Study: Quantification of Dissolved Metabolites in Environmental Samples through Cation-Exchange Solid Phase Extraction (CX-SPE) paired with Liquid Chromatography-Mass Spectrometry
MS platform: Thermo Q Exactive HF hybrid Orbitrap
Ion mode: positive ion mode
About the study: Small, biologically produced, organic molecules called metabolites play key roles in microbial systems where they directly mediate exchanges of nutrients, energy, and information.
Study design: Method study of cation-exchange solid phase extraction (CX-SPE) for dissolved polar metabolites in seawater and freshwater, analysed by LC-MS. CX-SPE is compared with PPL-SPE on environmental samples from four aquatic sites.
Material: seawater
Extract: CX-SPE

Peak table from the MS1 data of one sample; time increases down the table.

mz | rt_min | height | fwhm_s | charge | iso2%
227.139 | 9.72 | 1.7e4 | 22 | - | -
114.055 | 9.72 | 1.5e4 | 15 | - | -
136.022 | 9.73 | 5.7e4 | 50 | - | -
379.592 | 9.73 | 2.1e4 | 14 | - | -
148.112 | 9.73 | 2.0e4 | 47 | - | -
188.128 | 9.73 | 1.8e4 | 24 | - | -
401.248 | 9.73 | 1.6e4 | 7 | - | -
106.053 | 9.75 | 5.5e4 | 52 | - | -
353.207 | 9.75 | 2.3e4 | 37 | - | -
351.991 | 9.75 | 2.3e4 | 64 | - | -
201.087 | 9.75 | 2.0e4 | 53 | - | -
181.097 | 9.75 | 1.9e4 | 16 | - | -
96.078 | 9.75 | 1.8e4 | 8 | - | -
202.180 | 9.75 | 1.8e4 | 8 | - | -
429.699 | 9.75 | 1.6e4 | 13 | - | -
226.108 | 9.77 | 2.1e4 | 25 | - | -
105.045 | 9.78 | 7.9e4 | 5 | - | -
220.154 | 9.78 | 3.4e4 | 14 | - | -
133.064 | 9.78 | 2.9e4 | 40 | - | -
289.176 | 9.78 | 1.6e4 | 16 | - | -
143.082 | 9.80 | 7.8e4 | 38 | - | -
430.023 | 9.80 | 2.0e4 | 17 | - | -
540.231 | 9.80 | 2.0e4 | 32 | - | -
93.034 | 9.80 | 1.9e4 | 28 | - | -
579.688 | 9.80 | 1.9e4 | 10 | - | -
456.156 | 9.80 | 1.7e4 | 10 | - | -
225.087 | 9.81 | 1.9e4 | 24 | - | -
298.176 | 9.81 | 1.6e4 | 6 | - | -
315.158 | 9.81 | 1.6e4 | 12 | - | -
335.158 | 9.83 | 2.1e4 | 56 | - | -
135.044 | 9.83 | 2.0e4 | 18 | - | -
316.188 | 9.83 | 1.9e4 | 16 | - | -
146.081 | 9.83 | 1.9e4 | 9 | - | -
108.081 | 9.83 | 1.7e4 | 20 | - | -
315.301 | 9.83 | 1.5e4 | 22 | - | -
251.055 | 9.84 | 6.0e4 | 152 | - | -
84.081 | 9.84 | 2.2e4 | 20 | - | -
154.050 | 9.84 | 2.0e4 | 12 | - | -
189.087 | 9.84 | 1.9e4 | 8 | - | -
128.071 | 9.84 | 1.6e4 | 10 | - | -
160.108 | 9.86 | 7.6e4 | 15 | - | -
349.994 | 9.86 | 3.3e4 | 56 | - | -
131.126 | 9.86 | 2.2e4 | 119 | - | -
425.179 | 9.86 | 1.9e4 | 9 | - | -
302.306 | 9.86 | 1.8e4 | 13 | - | -
397.398 | 9.86 | 1.8e4 | 32 | - | -
150.113 | 9.86 | 1.7e4 | 17 | - | -
176.140 | 9.86 | 1.7e4 | 39 | - | -
411.261 | 9.86 | 1.7e4 | 12 | - | -
524.217 | 9.86 | 1.6e4 | 8 | - | -
613.246 | 9.86 | 1.5e4 | 9 | - | -
218.114 | 9.88 | 2.3e4 | 5 | - | -
561.082 | 9.88 | 2.2e4 | 45 | - | -
340.619 | 9.88 | 2.2e4 | 11 | - | -
169.097 | 9.88 | 1.9e4 | 8 | - | -
209.154 | 9.88 | 1.7e4 | 16 | - | -
151.062 | 9.89 | 3.9e4 | 11 | - | -
159.113 | 9.89 | 2.1e4 | 6 | - | -
154.087 | 9.89 | 1.6e4 | 8 | - | -
136.994 | 9.89 | 1.5e4 | 10 | - | -
124.040 | 9.91 | 3.3e4 | 40 | - | -
153.066 | 9.91 | 1.5e4 | 10 | - | -
111.017 | 9.92 | 2.8e4 | 10 | - | -
133.061 | 9.92 | 2.5e4 | 15 | - | -
122.060 | 9.92 | 1.9e4 | 18 | - | -
336.181 | 9.92 | 1.8e4 | 34 | - | -
104.107 | 9.92 | 1.8e4 | 17 | - | -
136.076 | 9.92 | 1.7e4 | 11 | - | -
385.197 | 9.92 | 1.7e4 | 10 | - | -
247.166 | 9.92 | 1.7e4 | 8 | - | -
141.074 | 9.94 | 6.0e4 | 12 | - | -
466.991 | 9.94 | 2.3e4 | 95 | - | -
245.150 | 9.94 | 1.6e4 | 5 | - | -
100.040 | 9.94 | 1.5e4 | 8 | - | -
105.045 | 9.95 | 8.1e4 | 10 | - | -
406.203 | 9.95 | 3.2e4 | 170 | - | -
445.383 | 9.95 | 3.2e4 | 26 | - | -
384.221 | 9.95 | 2.2e4 | 53 | - | -
138.055 | 9.95 | 1.7e4 | 13 | - | -
539.227 | 9.97 | 6.8e4 | 83 | - | -
187.144 | 9.97 | 6.1e4 | 20 | - | -
475.705 | 9.97 | 2.2e4 | 7 | - | -
474.646 | 9.97 | 1.9e4 | 10 | - | -
170.129 | 9.97 | 1.8e4 | 7 | - | -
102.055 | 9.99 | 6.2e4 | 11 | - | -
532.721 | 9.99 | 2.6e4 | 61 | - | -
112.095 | 9.99 | 2.5e4 | 12 | - | -
371.092 | 9.99 | 2.3e4 | 30 | - | -
203.103 | 9.99 | 2.1e4 | 21 | - | -
182.081 | 9.99 | 2.0e4 | 30 | - | -
193.109 | 9.99 | 1.9e4 | 6 | - | -
97.065 | 9.99 | 1.8e4 | 29 | - | -
275.992 | 10.00 | 3.9e4 | 10 | - | -
169.072 | 10.00 | 1.5e4 | 7 | - | -
146.093 | 10.02 | 5.8e4 | 14 | - | -
487.079 | 10.02 | 2.5e4 | 10 | - | -
224.113 | 10.02 | 2.3e4 | 17 | - | -
407.050 | 10.02 | 1.9e4 | 29 | - | -
164.029 | 10.02 | 1.6e4 | 7 | - | -
98.985 | 10.02 | 1.5e4 | 28 | - | -
